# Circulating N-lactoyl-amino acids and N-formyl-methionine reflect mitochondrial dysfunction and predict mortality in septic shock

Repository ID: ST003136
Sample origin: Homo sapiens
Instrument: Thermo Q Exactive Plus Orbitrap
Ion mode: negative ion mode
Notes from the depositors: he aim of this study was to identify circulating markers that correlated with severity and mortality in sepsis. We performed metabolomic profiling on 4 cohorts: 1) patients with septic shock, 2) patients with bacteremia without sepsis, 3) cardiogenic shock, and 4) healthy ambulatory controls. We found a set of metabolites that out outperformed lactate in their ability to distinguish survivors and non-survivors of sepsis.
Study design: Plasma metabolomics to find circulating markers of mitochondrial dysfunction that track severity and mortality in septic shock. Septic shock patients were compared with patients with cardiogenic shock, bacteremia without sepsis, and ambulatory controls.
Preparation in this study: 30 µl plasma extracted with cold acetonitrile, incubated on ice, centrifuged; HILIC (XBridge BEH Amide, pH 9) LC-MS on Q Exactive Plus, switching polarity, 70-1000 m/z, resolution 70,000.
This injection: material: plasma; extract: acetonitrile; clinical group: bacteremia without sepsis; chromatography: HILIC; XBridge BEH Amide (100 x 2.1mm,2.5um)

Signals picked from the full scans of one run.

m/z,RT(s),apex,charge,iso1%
87.045,87,4.8e5,-,-
225.060,87,4.1e5,-,-
166.051,87,4.1e5,-,-
232.059,87,3.4e5,-,-
419.208,87,3.0e5,-,-
248.973,87,2.1e5,-,-
574.456,87,1.8e5,-,-
179.038,87,1.5e5,-,-
270.216,87,1.4e5,-,-
96.960,87,1.4e5,-,-
160.040,87,1.1e5,-,-
99.020,87,1.1e5,-,-
265.075,87,1.0e5,-,-
188.011,87,7.0e4,-,-
135.971,87,6.8e4,-,-
116.934,87,6.6e4,-,-
92.025,87,5.7e4,-,-
185.155,88,4.5e5,1,12
293.212,88,3.3e5,1,18
225.070,88,2.9e5,2,32
267.197,88,2.5e5,-,-
329.176,88,2.4e5,-,-
242.013,88,1.6e5,-,-
158.067,88,1.4e5,-,-
207.012,88,1.1e5,-,-
228.124,88,6.6e4,-,-
242.140,88,4.4e4,-,-
142.051,90,6.7e5,-,-
205.123,90,4.2e5,-,-
159.118,90,4.0e5,-,-
892.608,90,3.2e5,1,40
243.197,90,3.2e5,-,-
309.171,90,2.7e5,-,-
126.017,90,2.1e5,-,-
851.593,90,2.0e5,-,-
149.134,90,1.8e5,-,-
311.223,90,1.8e5,-,-
852.611,90,1.5e5,1,53
123.902,90,1.4e5,-,-
319.228,90,1.3e5,-,-
291.197,90,1.3e5,-,-
181.992,90,9.6e4,-,-
255.133,90,9.6e4,-,-
229.181,90,8.7e4,-,-
242.985,90,6.9e4,-,-
269.140,90,6.4e4,-,-
407.208,90,6.4e4,-,-
823.561,91,5.9e5,-,-
241.181,91,5.6e5,1,17
221.155,91,5.5e5,1,16
180.067,91,5.1e5,-,-
329.153,91,4.1e5,-,-
838.561,91,3.0e5,1,45
188.002,91,2.8e5,-,-
331.192,91,2.3e5,-,-
93.035,91,2.1e5,-,-
287.223,91,1.4e5,-,-
404.208,91,1.3e5,-,-
849.576,91,1.3e5,-,-
343.995,91,1.3e5,-,-
229.898,91,1.3e5,-,-
847.561,91,1.3e5,1,67
90.733,91,1.2e5,-,-
230.132,91,1.1e5,-,-
312.255,91,9.9e4,-,-
234.976,91,9.2e4,-,-
93.512,91,8.1e4,-,-
265.181,91,7.0e4,-,-
152.986,91,6.2e4,-,-
313.079,91,5.7e4,-,-
579.499,91,5.1e4,-,-
125.900,91,5.0e4,-,-
157.087,92,6.2e5,-,-
239.165,92,6.1e5,1,19
151.053,92,5.7e5,-,-
191.108,92,4.3e5,1,14
473.364,92,4.2e5,1,31
134.025,92,4.0e5,-,-
212.075,92,3.7e5,-,-
247.155,92,2.6e5,-,-
774.545,92,2.2e5,-,-
772.529,92,2.0e5,-,-
220.147,92,1.9e5,-,-
825.576,92,1.8e5,-,-
414.302,92,1.7e5,-,-
378.192,92,1.6e5,-,-
368.281,92,1.2e5,-,-
473.349,92,1.2e5,-,-
373.275,92,1.1e5,-,-
347.260,92,1.0e5,-,-
162.020,92,8.8e4,-,-
163.051,92,7.6e4,-,-
310.239,92,4.5e4,-,-
163.113,92,3.6e4,-,-
162.056,93,6.5e5,-,-
748.529,93,6.5e5,1,40
722.514,93,5.8e5,1,57
790.537,93,5.3e5,1,47
750.544,93,4.4e5,1,51
284.223,93,3.7e5,-,-
